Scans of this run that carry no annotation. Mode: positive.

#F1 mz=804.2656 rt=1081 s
mz,intensity
744.489,100
621.487,93
478.330,91
523.474,80
450.299,71
146.982,65
444.219,62
184.074,62
685.412,55
682.450,44

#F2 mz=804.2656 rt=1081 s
mz,intensity
741.082,100
503.071,60
745.536,27
429.062,26
744.550,22
445.077,13
371.046,12
281.015,11
355.036,10
519.092,10

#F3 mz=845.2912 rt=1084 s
mz,intensity
785.470,100
786.485,70
725.551,29
662.463,3
661.479,3
502.455,2
264.201,2
520.553,2
521.556,1
828.721,1

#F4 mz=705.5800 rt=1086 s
mz,intensity
184.074,100
185.077,28
186.078,11
125.000,2

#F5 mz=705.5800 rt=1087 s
mz,intensity
184.097,100
185.027,28
687.573,13
186.036,10
686.567,4

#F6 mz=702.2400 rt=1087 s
mz,intensity
357.069,100
355.071,94
356.072,55
281.052,29
223.064,26
343.016,21
431.089,21
341.018,20
371.102,15
283.048,15

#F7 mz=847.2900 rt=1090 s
mz,intensity
787.499,100
788.602,45
727.643,40
725.614,34
726.633,33
829.546,19
759.247,17
828.788,12
728.635,11
811.537,10

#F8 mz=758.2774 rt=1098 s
mz,intensity
355.071,100
341.019,64
184.074,50
359.030,41
281.052,29
285.011,25
429.090,21
299.062,17
267.000,16
223.064,15

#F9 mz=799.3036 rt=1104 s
mz,intensity
739.573,100
740.523,52
741.479,42
781.882,40
782.700,26
747.725,26
770.670,25
648.981,25
743.483,23
714.351,23

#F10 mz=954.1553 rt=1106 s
mz,intensity
728.925,100
149.045,63
594.938,50
654.905,50
534.971,39
460.953,35
221.085,28
400.986,25
147.066,24
668.958,23

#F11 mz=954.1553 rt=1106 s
mz,intensity
905.005,100
920.950,29
919.035,24
831.027,17
937.070,17
816.941,8
846.948,8
936.307,5
804.593,2
849.016,2

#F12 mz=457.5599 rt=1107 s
mz,intensity
121.014,100
439.209,3
122.010,3
397.174,2
440.386,1
384.114,1
123.124,1
325.231,1

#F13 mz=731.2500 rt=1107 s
mz,intensity
184.074,100
237.080,23
185.077,14
238.081,8
125.000,2
311.098,1

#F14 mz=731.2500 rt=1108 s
mz,intensity
682.222,100
184.074,24
681.273,10
237.064,8
185.076,5
238.064,4
712.659,4
311.107,1

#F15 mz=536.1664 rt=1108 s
mz,intensity
281.052,100
299.063,60
149.045,47
415.038,42
344.978,18
341.019,16
147.066,16
221.085,15
326.967,15
223.065,10

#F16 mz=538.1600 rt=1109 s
mz,intensity
283.049,100
281.052,88
417.036,85
149.045,70
301.060,61
299.063,49
282.053,43
147.066,24
300.063,24
343.017,21

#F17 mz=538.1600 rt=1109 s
mz,intensity
521.137,100
505.155,39
520.376,31
283.086,12
281.074,10
504.374,9
282.101,6
521.843,3
299.079,2
301.094,2

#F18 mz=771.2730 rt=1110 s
mz,intensity
711.502,100
712.492,52
184.124,6
590.825,3
647.635,3
753.439,3
587.444,3
588.566,3
713.156,2
673.595,2

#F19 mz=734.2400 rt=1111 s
mz,intensity
685.160,100
184.045,70
185.044,12
684.345,9
239.060,5
237.040,3
683.457,3
238.057,2
186.158,2
240.163,1

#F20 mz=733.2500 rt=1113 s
mz,intensity
184.037,100
684.169,99
683.298,14
237.097,6
185.047,4
238.070,4
239.112,3
682.235,2
240.090,1

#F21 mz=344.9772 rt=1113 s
mz,intensity
327.354,100
289.204,61
308.925,32
328.205,27
257.210,20
313.269,18
287.095,18
213.130,17
285.095,17
300.256,15

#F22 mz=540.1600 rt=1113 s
mz,intensity
283.049,100
419.034,70
301.060,60
149.045,49
285.047,40
151.042,33
284.049,32
281.052,28
282.052,26
417.036,23

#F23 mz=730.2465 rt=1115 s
mz,intensity
681.176,100
184.090,11
237.083,10
311.091,2

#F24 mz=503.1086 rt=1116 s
mz,intensity
149.045,100
281.052,98
299.063,59
415.038,50
344.978,39
147.066,36
326.967,32
221.085,28
341.019,25
359.030,15

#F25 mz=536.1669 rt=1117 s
mz,intensity
281.052,100
299.063,58
415.038,46
149.045,43
344.977,15
341.019,15
147.066,14
221.085,13
326.967,13
223.064,10

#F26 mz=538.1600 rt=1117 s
mz,intensity
283.049,100
281.052,87
417.036,83
149.045,73
301.060,64
299.063,50
282.052,43
147.066,28
300.063,25
343.017,23

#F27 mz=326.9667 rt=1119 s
mz,intensity
309.229,100
251.045,32
133.111,28
295.281,25
267.257,20
203.155,13
101.119,13
221.208,12
157.098,10
281.155,10

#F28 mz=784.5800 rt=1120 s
mz,intensity
183.994,100
185.015,27
186.031,11
725.517,1
528.371,1
767.531,1

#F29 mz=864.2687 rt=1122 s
mz,intensity
355.071,100
237.080,70
341.019,35
285.011,34
281.052,33
359.030,27
299.062,22
267.000,18
621.488,14
149.045,14

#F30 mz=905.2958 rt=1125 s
mz,intensity
887.783,100
888.783,80
820.605,65
831.555,39
754.733,37
817.109,37
755.641,26
780.670,21
870.845,19
733.874,19

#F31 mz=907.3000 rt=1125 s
mz,intensity
846.532,100
847.428,78
504.476,57
624.400,34
873.095,26
851.713,22
718.942,17
818.987,17
889.780,16
629.248,13

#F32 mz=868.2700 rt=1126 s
mz,intensity
357.068,100
237.081,51
239.076,46
355.070,35
281.051,25
537.843,23
348.209,22
287.008,22
866.737,20
225.103,20

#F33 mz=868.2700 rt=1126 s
mz,intensity
819.237,100
357.097,26
818.423,26
833.197,20
355.074,15
356.052,15
359.065,10
505.150,10
358.045,9
431.130,9

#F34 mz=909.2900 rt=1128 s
mz,intensity
627.472,100
526.414,68
890.694,61
889.889,54
781.632,52
780.585,47
652.264,45
850.641,38
653.344,38
891.458,32

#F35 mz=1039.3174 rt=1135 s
mz,intensity
979.076,100
681.207,66
982.729,60
886.547,59
780.692,50
678.406,47
893.711,38
479.356,32
830.673,32
938.481,31

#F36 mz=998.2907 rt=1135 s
mz,intensity
355.071,100
341.019,54
281.052,38
285.010,38
359.029,31
299.062,24
267.000,24
149.045,17
429.090,13
223.064,13

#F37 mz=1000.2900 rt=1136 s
mz,intensity
355.071,100
341.018,54
357.069,44
281.052,43
285.010,43
356.071,40
359.030,36
299.063,29
342.020,25
149.045,23

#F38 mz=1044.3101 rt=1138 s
mz,intensity
993.039,100
1009.195,21
959.393,11
984.463,9
960.005,7
727.707,6
524.273,6
1028.192,5
599.973,5
991.663,4

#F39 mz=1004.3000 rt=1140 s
mz,intensity
1002.722,100
1002.619,99
1002.533,99

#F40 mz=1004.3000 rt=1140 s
mz,intensity
969.279,100
968.669,57
431.119,23
506.112,21
432.068,19
433.161,16
507.141,15
967.439,15
357.135,14
505.171,13

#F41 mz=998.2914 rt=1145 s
mz,intensity
355.071,100
341.019,51
281.052,39
285.011,35
359.030,34
299.063,23
267.000,21
149.045,14
225.043,14
429.090,13

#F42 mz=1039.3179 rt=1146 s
mz,intensity
1019.390,100
980.890,68
1008.188,62
946.059,59
341.147,56
920.372,56
979.394,52
976.846,40
836.189,40
852.514,37

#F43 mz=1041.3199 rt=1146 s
mz,intensity
966.668,100
981.597,84
781.573,77
964.818,75
982.521,71
807.761,71
955.634,65
607.204,63
908.992,58
399.429,57

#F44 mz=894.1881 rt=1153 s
mz,intensity
668.957,100
149.045,69
594.938,66
534.972,39
221.085,36
460.952,33
147.066,25
281.052,19
400.987,16
608.991,12

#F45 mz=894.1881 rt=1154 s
mz,intensity
859.073,100
876.983,67
845.025,32
860.992,17
756.981,6
857.843,3
877.768,3
771.108,2
859.713,2
682.971,1

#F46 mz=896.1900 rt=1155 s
mz,intensity
861.099,100
879.011,82
846.976,36
863.083,19
860.225,13
759.028,7
862.192,3
773.138,2
880.135,2
758.038,1

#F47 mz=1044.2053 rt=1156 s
mz,intensity
993.130,100
1009.066,54
905.080,5
1027.165,3
979.182,3
959.681,2
831.142,2
985.655,2
1011.265,2
986.740,1

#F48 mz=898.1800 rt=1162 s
mz,intensity
880.930,100
863.170,24
791.014,21
849.071,10
775.040,8
865.061,5
789.104,4
790.050,4
881.823,3
862.074,3

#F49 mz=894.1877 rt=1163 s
mz,intensity
877.236,100
787.026,40
876.515,29
859.199,16
771.092,11
845.074,10
875.508,5
808.644,5
861.238,5
757.131,2

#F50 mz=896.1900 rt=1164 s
mz,intensity
878.996,100
788.932,29
861.100,12
773.128,7
847.320,5
772.239,3
880.140,3
846.675,3
863.327,3
877.056,2

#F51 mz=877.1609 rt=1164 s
mz,intensity
509.250,100
788.167,95
772.231,92
860.128,58
861.025,40
451.232,39
861.899,31
846.126,30
510.231,28
758.075,16

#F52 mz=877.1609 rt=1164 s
mz,intensity
787.146,100
771.104,80
509.255,78
859.798,74
859.001,63
845.137,34
451.189,34
860.785,28
840.609,21
841.553,20

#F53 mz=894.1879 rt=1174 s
mz,intensity
877.120,100
845.114,76
861.057,33
834.607,15
757.188,13
875.838,8
355.097,8
833.712,8
799.163,7
808.668,7

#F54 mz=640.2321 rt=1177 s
mz,intensity
237.065,100
311.092,15
371.092,15
385.066,6
623.504,5
459.088,4
355.053,4
519.162,4
207.094,3
445.084,2

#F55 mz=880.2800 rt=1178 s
mz,intensity
817.075,100
355.037,27
357.067,20
356.048,13
505.082,9
579.073,9
815.778,7
503.141,7
431.062,5
504.130,5

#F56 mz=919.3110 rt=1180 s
mz,intensity
831.097,100
833.682,69
834.591,37
862.556,36
859.547,31
757.069,29
901.444,23
818.682,21
863.589,15
830.249,11

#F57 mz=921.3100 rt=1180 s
mz,intensity
833.076,100
903.721,58
836.084,36
819.225,28
759.102,25
836.739,25
841.674,20
905.014,19
831.370,19
699.159,15

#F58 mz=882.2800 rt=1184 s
mz,intensity
819.218,100
357.123,25
818.315,21
823.543,19
356.094,17
355.110,16
359.073,13
358.030,13
505.086,12
579.206,12

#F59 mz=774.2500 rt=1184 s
mz,intensity
184.074,100
385.274,20
185.077,17
355.071,5
186.077,4
390.280,4
146.982,2
730.492,2
164.009,2
573.247,1

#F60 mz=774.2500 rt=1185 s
mz,intensity
445.074,100
371.104,91
390.289,64
355.065,50
429.083,32
519.130,28
184.059,27
281.029,22
756.593,19
297.069,19

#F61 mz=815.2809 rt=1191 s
mz,intensity
796.581,100
797.577,83
184.074,48
146.982,32
703.306,25
615.200,24
496.469,23
809.246,23
254.022,23
109.909,22

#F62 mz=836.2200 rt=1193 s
mz,intensity
819.091,100
184.130,10
776.322,8
729.176,7
803.126,7
713.129,7
801.140,6
787.109,6
777.447,6
817.530,4

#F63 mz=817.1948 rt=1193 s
mz,intensity
757.517,100
633.524,95
146.982,93
758.520,63
634.529,61
611.540,32
612.546,14
728.926,12
97.101,9
228.184,7

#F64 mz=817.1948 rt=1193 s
mz,intensity
757.551,100
758.543,51
711.128,32
727.131,24
799.270,13
785.128,12
696.972,9
623.047,6
800.930,5
726.487,4

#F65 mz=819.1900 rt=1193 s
mz,intensity
713.105,100
729.125,71
759.531,56
787.154,53
801.110,37
699.100,23
712.262,18
760.663,14
728.139,13
758.591,13

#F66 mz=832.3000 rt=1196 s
mz,intensity
649.518,100
773.511,51
146.982,34
627.537,19
517.270,3
162.956,1
478.331,1
441.241,1
184.074,1

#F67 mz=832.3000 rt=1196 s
mz,intensity
773.460,100
741.001,16
649.500,13
503.027,11
429.028,5
281.037,2
371.039,2
355.002,2
445.138,2
519.042,1

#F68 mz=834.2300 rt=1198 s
mz,intensity
774.614,100
184.080,56
743.050,45
817.108,37
775.599,27
505.094,17
773.533,14
650.595,14
727.211,7
503.052,7

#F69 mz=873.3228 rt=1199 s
mz,intensity
813.546,100
814.564,65
757.604,11
689.544,7
756.623,6
690.585,5
518.353,4
772.678,3
792.631,3
710.793,2

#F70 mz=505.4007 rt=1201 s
mz,intensity
411.659,100
359.706,93
245.800,83
175.154,79

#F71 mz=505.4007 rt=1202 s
mz,intensity
497.080,100
487.351,30
447.232,25
407.322,22
283.051,21
281.111,18
488.402,13
417.245,9
445.404,6
282.162,5

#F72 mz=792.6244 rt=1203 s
mz,intensity
184.074,100
104.107,26
478.331,16
262.254,15
774.585,5
125.000,4
630.614,2
278.818,2
123.163,2
206.098,2

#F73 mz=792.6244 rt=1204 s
mz,intensity
774.577,100
734.578,35
478.385,31
612.654,26
651.578,25
663.842,20
184.060,18
630.592,7
733.728,6
262.297,6

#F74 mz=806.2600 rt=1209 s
mz,intensity
237.080,100
238.081,27
239.076,27
311.099,5
313.096,3
163.061,3
312.100,2
223.065,2
207.068,2
281.052,1

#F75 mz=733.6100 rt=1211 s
mz,intensity
184.064,100
185.048,26
715.618,13
186.058,7
714.579,5

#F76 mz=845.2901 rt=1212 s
mz,intensity
784.635,100
504.353,99
760.609,67
774.638,62
785.639,56
478.357,48
505.227,35
506.479,22
588.242,18
589.108,15

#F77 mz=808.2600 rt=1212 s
mz,intensity
237.080,100
239.076,67
238.080,44
240.078,14
241.073,6
313.096,5
163.061,4
311.099,3
312.101,3
184.074,3

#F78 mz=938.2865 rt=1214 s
mz,intensity
355.071,100
237.080,77
341.018,57
285.010,36
281.052,35
359.029,33
267.000,21
299.062,20
149.045,16
225.043,12

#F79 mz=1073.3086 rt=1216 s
mz,intensity
1039.369,100
1038.588,58
355.225,35
343.040,32
357.191,29
429.074,23
505.113,21
371.182,18
429.978,18
445.052,15

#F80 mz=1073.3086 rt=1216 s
mz,intensity
1038.161,100
355.179,31
429.131,30
280.991,20
267.112,19
1022.043,18
578.070,18
356.167,17
503.224,13
371.178,12

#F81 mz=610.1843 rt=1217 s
mz,intensity
355.071,100
221.085,33
285.011,21
281.052,20
400.986,16
149.045,14
299.062,13
267.000,13
415.038,10
239.096,8

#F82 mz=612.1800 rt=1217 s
mz,intensity
357.069,100
355.071,62
356.071,39
221.085,35
149.045,21
281.052,19
402.983,18
285.011,18
283.049,16
223.081,16

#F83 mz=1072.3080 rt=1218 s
mz,intensity
1037.204,100
429.160,41
1035.673,28
371.220,23
355.147,18
445.194,13
325.008,11
503.345,10
281.204,9
577.058,6

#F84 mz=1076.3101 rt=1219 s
mz,intensity
1041.130,100
505.250,27
447.370,21
358.045,12
281.095,12
329.171,12
1039.309,10
357.242,9
372.198,8
1027.317,8

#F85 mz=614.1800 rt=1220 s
mz,intensity
357.068,100
359.067,61
358.069,46
356.072,27
223.081,26
221.085,24
287.007,22
283.049,21
355.070,20
149.045,17

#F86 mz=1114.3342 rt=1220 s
mz,intensity
1107.760,100
505.446,36
1039.658,32
941.125,21
832.278,16
449.036,13
1099.233,12
430.115,9
1097.815,6
451.229,5

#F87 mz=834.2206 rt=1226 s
mz,intensity
650.522,100
146.982,45
774.514,15
628.540,15
649.516,12
651.528,11
341.308,4
504.347,4
342.310,3
490.243,3

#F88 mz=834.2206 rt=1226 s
mz,intensity
774.619,100
775.592,27
650.605,13
773.792,12
817.086,4
651.583,4
649.565,2
578.289,2
798.599,1
478.357,1

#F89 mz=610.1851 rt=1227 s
mz,intensity
355.071,100
221.085,32
281.052,22
285.011,21
400.986,16
149.045,14
299.063,12
267.000,12
415.038,9
239.096,8

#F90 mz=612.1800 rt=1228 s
mz,intensity
357.069,100
355.071,71
221.085,37
356.071,36
285.010,22
149.045,21
402.984,19
281.052,18
283.049,17
287.007,16

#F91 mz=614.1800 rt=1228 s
mz,intensity
357.068,100
359.066,63
358.069,44
223.082,28
221.085,24
356.071,23
287.007,23
355.072,21
283.049,20
149.045,17

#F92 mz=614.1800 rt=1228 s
mz,intensity
357.045,100
359.036,65
358.032,41
356.154,26
355.077,18
581.182,15
597.260,14
373.212,5
283.084,5
223.077,4

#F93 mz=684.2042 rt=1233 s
mz,intensity
221.085,100
149.045,82
400.985,73
341.019,40
475.004,40
355.070,30
225.043,27
147.066,25
239.096,24
359.030,24

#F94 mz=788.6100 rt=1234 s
mz,intensity
184.057,100
185.062,23
186.094,9
771.705,5
729.597,2
404.372,2
770.759,1
505.403,1

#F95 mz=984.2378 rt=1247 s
mz,intensity
950.169,100
878.084,39
934.171,25
846.148,12
877.180,12
949.154,10
788.104,10
808.598,8
809.594,7
926.521,7

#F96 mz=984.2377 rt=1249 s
mz,intensity
949.210,100
877.224,44
933.286,31
787.027,14
876.327,9
967.158,9
861.233,9
845.178,9
808.699,8
948.015,6

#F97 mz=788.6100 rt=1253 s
mz,intensity
184.034,100
185.009,27
186.064,11
771.675,7
729.606,3
730.675,2
664.662,2
703.368,1
524.426,1
770.484,1

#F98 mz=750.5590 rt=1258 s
mz,intensity
184.074,100
185.078,19
186.078,7
125.000,3
551.329,2
607.398,2
283.263,1
187.129,1
288.806,1

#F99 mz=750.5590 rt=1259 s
mz,intensity
184.065,100
185.076,26
663.538,23
626.672,21
625.528,11
186.160,6
690.356,4
706.644,4
732.866,4
692.573,3

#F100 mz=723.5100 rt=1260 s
mz,intensity
664.457,100
663.403,47
706.496,19
705.514,17
599.535,15
714.519,4
608.432,3
607.662,2
598.536,2
704.897,2

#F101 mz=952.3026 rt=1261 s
mz,intensity
355.071,100
341.018,55
285.011,38
281.052,33
359.029,32
299.062,20
267.000,19
149.045,18
225.044,13
429.091,11

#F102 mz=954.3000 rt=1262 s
mz,intensity
891.169,100
429.099,39
431.111,28
430.110,27
355.042,27
357.105,13
890.097,12
356.062,11
447.124,8
371.204,6

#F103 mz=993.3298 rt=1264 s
mz,intensity
975.754,100
976.834,48
975.109,41
908.678,40
898.182,35
904.933,32
907.868,29
935.612,21
957.669,18
932.719,16

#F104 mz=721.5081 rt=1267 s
mz,intensity
184.112,100
703.285,32
695.132,24
647.527,20
503.223,17
469.182,16
603.952,15
395.327,15
186.168,15
704.579,13

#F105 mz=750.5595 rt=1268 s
mz,intensity
184.074,100
185.077,15
186.078,6
617.539,4
495.242,4
204.958,4
157.161,4
254.799,4
674.714,3
454.768,3

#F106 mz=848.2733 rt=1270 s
mz,intensity
355.071,100
341.019,40
281.052,31
285.010,30
359.030,25
266.999,19
299.062,18
429.090,12
223.064,12
149.045,10

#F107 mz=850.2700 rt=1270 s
mz,intensity
355.071,100
357.069,61
356.072,46
341.019,44
281.052,40
285.010,37
359.030,27
299.063,25
267.000,25
162.956,24

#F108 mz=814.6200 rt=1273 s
mz,intensity
184.035,100
185.031,27
186.056,10
755.594,4
796.619,2
797.627,1
525.477,1
526.441,1

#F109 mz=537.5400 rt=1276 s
mz,intensity
282.280,100
299.307,73
281.296,38
537.538,8
254.249,3
310.311,3
271.275,2
327.338,2
519.527,1
309.327,1

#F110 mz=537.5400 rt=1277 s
mz,intensity
281.333,100
299.323,32
282.256,17
519.566,11
309.360,3
253.299,2

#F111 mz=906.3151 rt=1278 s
mz,intensity
355.071,100
341.019,34
281.052,33
285.010,31
821.529,30
359.030,25
299.063,19
149.045,19
267.000,14
225.044,13

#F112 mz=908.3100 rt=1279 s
mz,intensity
817.154,100
355.057,24
357.062,20
816.115,16
356.109,15
505.057,12
579.158,10
431.056,8
504.248,8
503.160,6

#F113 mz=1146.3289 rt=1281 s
mz,intensity
1112.234,100
429.026,25
355.133,18
503.010,16
1110.996,13
430.110,12
325.054,7
341.054,7
371.148,7
503.905,7

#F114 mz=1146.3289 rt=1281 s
mz,intensity
1111.203,100
429.089,50
355.061,44
503.020,26
1109.938,21
281.026,15
445.265,10
371.201,7
341.115,7
577.220,6

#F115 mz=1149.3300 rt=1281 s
mz,intensity
1114.236,100
357.207,14
429.134,13
430.157,11
1112.971,10
1112.002,9
431.117,9
506.255,7
356.150,7
355.054,6

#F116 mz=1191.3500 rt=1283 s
mz,intensity
1106.557,100
838.330,86
1075.555,59
336.263,56
1138.837,51
842.886,49
808.644,39
1147.313,37
917.386,35
768.656,11

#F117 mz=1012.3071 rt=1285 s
mz,intensity
355.071,100
237.080,96
341.019,69
356.071,55
281.052,54
285.011,54
359.030,45
299.062,35
267.000,33
342.019,31

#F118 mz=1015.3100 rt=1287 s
mz,intensity
966.255,100
980.421,25
430.095,25
965.260,25
431.110,24
429.105,23
504.126,22
505.159,22
503.142,17
506.192,16

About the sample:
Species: Homo sapiens
Acquired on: LTQ Velos ETD
This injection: clinical group: reference population, no known metabolic disease; method: LC-MS/MS lipidomics, positive mode; material: cerebrospinal fluid
Data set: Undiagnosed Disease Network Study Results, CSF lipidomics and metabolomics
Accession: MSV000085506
